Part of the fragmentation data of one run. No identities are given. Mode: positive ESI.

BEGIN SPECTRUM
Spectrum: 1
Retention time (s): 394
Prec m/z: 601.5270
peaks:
[601.5289, 100];[325.0323, 9];[342.8085, 9];[431.7814, 8];[158.9645, 8];[269.9626, 7];[265.8865, 6];[560.9860, 6];[227.0847, 6];[177.0764, 6]
[471.3396, 6];[475.0302, 6];[542.2310, 6];[599.4272, 6];[599.5541, 6];[531.7363, 6];[284.8150, 6];[337.1993, 6];[598.6195, 6];[208.9109, 5]
[331.9452, 5];[542.4507, 5];[557.5066, 5];[190.8910, 5];[196.8670, 5];[254.8313, 5];[473.2928, 5];[599.3206, 5]
END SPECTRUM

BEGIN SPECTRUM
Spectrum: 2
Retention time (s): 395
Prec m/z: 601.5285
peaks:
[601.5270, 100];[599.4609, 11];[448.8538, 10];[366.8430, 10];[561.0157, 10];[258.8211, 9];[425.3198, 8];[284.8182, 8];[404.7502, 8];[562.3100, 8]
[257.9497, 7];[480.3171, 7];[242.8192, 7];[461.0986, 7];[599.2976, 7];[183.2121, 7];[362.7974, 7];[410.7776, 7];[598.6170, 7];[485.0012, 6]
[333.9735, 6];[576.8921, 6];[598.5424, 6];[430.4640, 6];[559.3502, 6];[211.9931, 6];[324.7427, 6];[394.8684, 5]
END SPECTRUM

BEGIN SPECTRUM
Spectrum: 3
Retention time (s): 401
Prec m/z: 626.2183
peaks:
[623.0283, 100];[624.0317, 31];[456.9841, 11];[622.0221, 8];[540.0192, 8];[288.8385, 6];[351.9594, 6];[509.9760, 6];[229.9589, 5];[541.0139, 5]
[371.1107, 5];[391.2839, 5];[559.0223, 5];[185.8886, 5];[202.0431, 5];[497.3954, 5];[563.3293, 5];[429.0862, 5];[272.9336, 4];[519.3575, 4]
[624.1199, 4];[80.9529, 4];[135.0016, 4];[342.7781, 4];[355.0753, 4];[373.0846, 4];[429.0424, 4];[479.9959, 4]
END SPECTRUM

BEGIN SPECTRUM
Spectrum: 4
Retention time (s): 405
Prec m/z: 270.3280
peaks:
[172.9595, 100];[140.9735, 83];[268.1564, 66];[125.1361, 62];[173.9191, 53];[176.0573, 49];[255.2496, 40]
END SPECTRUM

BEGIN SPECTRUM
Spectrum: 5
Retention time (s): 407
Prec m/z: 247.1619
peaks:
[124.0873, 100];[80.9501, 21];[247.1637, 20];[125.0891, 20];[234.1157, 10];[230.1399, 9];[236.9002, 9];[148.0843, 8];[189.1182, 7];[206.1312, 7]
[181.9706, 5]
END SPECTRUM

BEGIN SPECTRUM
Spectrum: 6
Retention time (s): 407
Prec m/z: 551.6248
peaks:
[190.9068, 100];[437.1943, 58];[149.0362, 54];[342.7810, 52];[549.4549, 52];[331.1544, 51];[227.8820, 49];[279.2825, 49];[501.9845, 49];[511.0180, 48]
[245.1200, 46];[198.8544, 45];[340.7738, 45];[413.2642, 45];[207.2112, 43];[257.1178, 43];[289.1630, 42];[298.3522, 42];[347.2970, 42];[356.0749, 40]
[156.9969, 39];[82.9421, 36];[341.9368, 36];[266.9192, 34];[297.0981, 31];[548.8663, 31];[318.8535, 30];[394.9256, 30]
END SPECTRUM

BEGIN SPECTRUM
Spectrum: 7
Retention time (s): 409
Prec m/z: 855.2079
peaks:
[855.2029, 100];[355.0694, 17];[373.1009, 13];[371.1060, 13];[357.0656, 11];[356.0702, 10];[431.0847, 7];[372.1043, 6];[300.0583, 6];[361.0240, 5]
[447.1179, 5];[281.0528, 4];[358.0678, 4];[297.0834, 4];[430.0816, 4];[266.9940, 3];[239.0971, 3];[446.1211, 3];[341.0182, 3];[360.0295, 3]
[801.1048, 3];[285.0064, 3];[343.0078, 3];[359.0308, 2];[429.0823, 2];[853.2602, 2];[427.8117, 2];[445.1081, 2]
END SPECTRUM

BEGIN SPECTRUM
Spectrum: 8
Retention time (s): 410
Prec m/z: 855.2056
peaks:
[855.2064, 100];[356.0684, 13];[372.1036, 12];[355.0670, 11];[371.1065, 11];[357.0723, 9];[445.1201, 5];[446.1238, 4];[429.0952, 4];[299.0581, 4]
[373.0953, 4];[343.0161, 4];[430.0953, 3];[431.0849, 3];[297.0828, 3];[300.0564, 2];[447.1215, 2];[360.0218, 2];[374.1014, 2];[287.0150, 2]
[239.0913, 2];[225.0598, 2];[358.0587, 2];[288.0086, 2];[223.0605, 2];[449.1074, 2];[375.0954, 2];[852.2705, 2]
END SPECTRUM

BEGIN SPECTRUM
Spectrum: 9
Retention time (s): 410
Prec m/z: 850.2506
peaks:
[355.0682, 100];[445.1185, 52];[371.0986, 50];[223.0634, 28];[446.1216, 28];[372.0994, 25];[373.1049, 22];[356.0760, 19];[359.0237, 19];[429.0893, 18]
[285.0100, 16];[297.0826, 14];[299.0599, 14];[447.1217, 14];[430.0887, 12];[224.0614, 12];[357.0697, 11];[281.0503, 11];[341.0225, 11];[850.2566, 9]
[431.0923, 8];[503.1078, 7];[521.1359, 7];[415.0326, 6];[298.0815, 6];[448.1320, 6];[519.1696, 5];[225.0437, 5]
END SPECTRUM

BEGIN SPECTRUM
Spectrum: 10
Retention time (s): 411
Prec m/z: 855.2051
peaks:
[855.2058, 100];[355.0687, 12];[356.0707, 11];[372.1024, 9];[521.1457, 9];[429.0894, 8];[447.1119, 8];[373.0955, 7];[299.0620, 6];[371.1051, 6]
[361.0237, 5];[281.0478, 5];[239.1091, 4];[285.0105, 4];[374.1119, 4];[430.0823, 4];[853.7032, 3];[342.0144, 3];[282.0414, 3];[223.0690, 3]
[451.1239, 3];[445.1362, 3];[357.0543, 3];[357.0791, 3];[342.9736, 2];[431.0798, 2];[685.9221, 2];[375.0874, 2]
END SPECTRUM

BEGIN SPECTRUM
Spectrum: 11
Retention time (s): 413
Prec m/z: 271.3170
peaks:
[186.2210, 100];[254.2511, 75];[124.0870, 73];[213.9414, 41];[167.1423, 31];[231.0955, 30]
END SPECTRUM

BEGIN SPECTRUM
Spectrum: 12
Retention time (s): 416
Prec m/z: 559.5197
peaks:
[559.5192, 100];[256.8217, 16];[394.1432, 13];[387.0026, 10];[273.1548, 9];[400.0429, 9];[193.0599, 9];[518.3933, 9];[268.8023, 8];[306.8774, 8]
[239.1781, 8];[323.1170, 8];[276.8104, 7];[476.9571, 7];[502.8929, 7];[305.0945, 6];[316.9817, 6];[328.1426, 6];[493.2857, 6];[342.8630, 6]
[389.8445, 6];[220.0596, 6];[223.8818, 6];[478.9797, 6];[453.2805, 5];[465.7971, 5];[309.1646, 5];[441.2316, 5]
END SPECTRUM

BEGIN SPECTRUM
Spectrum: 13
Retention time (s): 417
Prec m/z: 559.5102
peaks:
[559.5170, 100];[107.9677, 13];[404.7546, 13];[167.9288, 11];[434.9885, 9];[156.9472, 9];[190.9031, 8];[411.1973, 8];[433.3292, 8];[512.0029, 8]
[330.8492, 8];[341.2182, 8];[557.3878, 8];[286.8163, 7];[534.9340, 7];[557.1658, 7];[184.8866, 7];[420.8577, 7];[233.8891, 6];[493.8763, 6]
[206.8969, 6];[233.9159, 6];[556.5364, 6];[405.3405, 6];[217.0397, 6];[222.0795, 5];[524.4239, 5];[393.8551, 4]
END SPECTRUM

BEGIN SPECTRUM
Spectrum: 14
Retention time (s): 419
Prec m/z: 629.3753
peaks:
[323.2522, 100];[338.8479, 100];[629.3796, 100];[177.0488, 92];[285.0013, 87];[460.1054, 85];[627.4230, 85];[443.1244, 83];[206.8926, 77];[392.0255, 77]
[225.8762, 74];[312.9361, 74];[585.2510, 74];[216.9205, 70];[311.2919, 70];[624.3616, 70];[439.1650, 68];[492.7579, 68];[505.7384, 66];[375.0517, 64]
[560.5125, 62];[233.2247, 60];[264.7655, 60];[501.4610, 60];[107.9694, 55];[343.8615, 53];[563.6982, 53];[574.7129, 51]
END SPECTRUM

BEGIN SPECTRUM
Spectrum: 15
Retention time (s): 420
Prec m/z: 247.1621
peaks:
[124.0876, 100];[165.1145, 12];[189.1160, 7];[124.0588, 5];[80.9500, 4];[231.1088, 4];[148.0909, 4];[201.1131, 4];[125.0915, 4];[206.1147, 4]
[219.8827, 3]
END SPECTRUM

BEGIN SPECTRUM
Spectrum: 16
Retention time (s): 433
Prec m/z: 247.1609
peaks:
[124.0875, 100];[80.9490, 17];[125.0799, 6];[181.9610, 5];[165.1164, 5];[200.0469, 5];[188.0290, 4];[217.8664, 3];[142.9856, 3];[222.9916, 3]
END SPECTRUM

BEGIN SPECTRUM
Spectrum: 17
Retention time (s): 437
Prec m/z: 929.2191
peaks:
[929.2180, 100];[355.0648, 33];[398.8519, 15];[493.8866, 15];[299.0654, 13];[301.8079, 12];[356.0712, 12];[373.0990, 12];[149.0457, 12];[589.2048, 12]
[415.0558, 11];[568.7554, 11];[239.0943, 11];[544.9855, 10];[632.9636, 10];[223.0666, 10];[642.9772, 10];[217.0718, 9];[218.9173, 9];[341.8118, 9]
[611.7174, 9];[924.6127, 9];[762.6981, 9];[249.9966, 9];[538.9629, 9];[739.0469, 9];[351.9871, 9];[371.0807, 9]
END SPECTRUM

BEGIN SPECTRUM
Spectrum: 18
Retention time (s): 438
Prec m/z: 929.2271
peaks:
[929.2227, 100];[356.0652, 33];[371.1033, 23];[225.0625, 14];[285.0216, 14];[429.0941, 14];[431.0814, 13];[445.1163, 11];[373.1135, 11];[507.1227, 10]
[627.0429, 9];[505.0907, 8];[151.0471, 8];[651.7411, 7];[892.0278, 7];[281.0490, 7];[284.9332, 7];[522.8474, 7];[466.9298, 7];[251.1432, 6]
[338.9534, 6];[380.0254, 6];[167.0494, 6];[296.2443, 6];[344.0165, 6];[385.1982, 6];[563.8203, 6];[792.7036, 6]
END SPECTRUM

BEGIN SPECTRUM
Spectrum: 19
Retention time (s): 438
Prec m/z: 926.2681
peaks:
[371.1062, 100];[355.0673, 82];[223.0624, 50];[429.0855, 44];[356.0724, 37];[445.1302, 31];[359.0280, 30];[432.0985, 29];[361.0295, 29];[373.0935, 27]
[372.0964, 22];[225.0592, 19];[342.0351, 19];[167.0549, 18];[537.1705, 17];[799.6696, 17];[266.9299, 16];[268.9648, 15];[922.5835, 15];[430.0828, 15]
[285.0139, 14];[407.7827, 14];[777.0128, 14];[283.8470, 14];[446.1023, 14];[239.0875, 13];[281.0471, 13];[431.0869, 13]
END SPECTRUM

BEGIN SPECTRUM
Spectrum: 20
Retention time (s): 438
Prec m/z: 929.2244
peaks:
[929.2230, 100];[355.0686, 15];[373.0977, 14];[357.0694, 12];[446.1215, 12];[371.0972, 11];[429.0894, 10];[287.0037, 9];[299.0650, 8];[300.0602, 7]
[356.0729, 7];[295.1102, 6];[430.0985, 6];[447.1208, 6];[400.8216, 6];[375.0870, 5];[417.0380, 5];[297.0790, 5];[445.1264, 5];[356.8116, 5]
[301.0589, 5];[372.1101, 5];[374.1022, 5];[487.0991, 5];[519.1447, 5];[549.3889, 5];[536.0062, 4];[557.7492, 4]
END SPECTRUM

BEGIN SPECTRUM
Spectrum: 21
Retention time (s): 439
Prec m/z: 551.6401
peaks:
[359.8614, 100];[296.8521, 88];[405.1202, 88];[298.3525, 82];[386.7664, 82];[305.9670, 80];[371.0448, 80];[214.9256, 78];[527.9619, 78];[317.8765, 76]
[410.8659, 76];[230.1016, 70];[491.8112, 70];[300.8633, 68];[135.0032, 64];[353.0871, 64];[350.9409, 62];[451.8581, 62];[80.9489, 58];[232.9007, 58]
[312.8487, 58];[338.8748, 58];[140.9019, 56];[148.9339, 54];[388.8887, 54];[281.0566, 50];[299.8761, 50];[426.8395, 50]
END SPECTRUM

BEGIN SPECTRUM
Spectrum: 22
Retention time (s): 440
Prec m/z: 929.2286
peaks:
[929.2382, 100];[223.0635, 31];[447.1133, 22];[411.2209, 17];[537.1383, 17];[372.0974, 16];[299.0691, 15];[373.1068, 15];[158.9639, 15];[430.1037, 14]
[429.0896, 13];[233.9469, 12];[297.1007, 12];[408.9418, 12];[417.0282, 12];[225.0459, 12];[432.0742, 12];[626.7337, 12];[371.0984, 11];[281.8460, 11]
[297.0466, 11];[304.9265, 11];[521.7615, 11];[286.0076, 11];[356.8391, 11];[397.1904, 11];[726.9340, 11];[336.8620, 10]
END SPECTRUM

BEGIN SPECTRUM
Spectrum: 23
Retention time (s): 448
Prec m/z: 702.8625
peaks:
[226.9523, 100];[430.9102, 91];[362.9282, 33];[498.8941, 22];[427.8746, 19];[430.8379, 19];[327.9691, 16];[158.9615, 15];[631.5181, 15];[672.3737, 13]
[279.0592, 13];[90.9777, 13];[644.0126, 13];[566.8929, 12];[298.9232, 12];[360.8386, 10];[273.9951, 10];[364.8719, 10];[649.8210, 10];[243.9420, 9]
[410.8559, 9];[242.9270, 9];[502.7582, 9];[228.9612, 8];[276.8759, 8];[294.9426, 8];[567.7759, 8];[320.9544, 7]
END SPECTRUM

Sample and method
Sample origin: Homo sapiens
Acquired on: maXis
Run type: standard
Dataset: DrugMetabolism
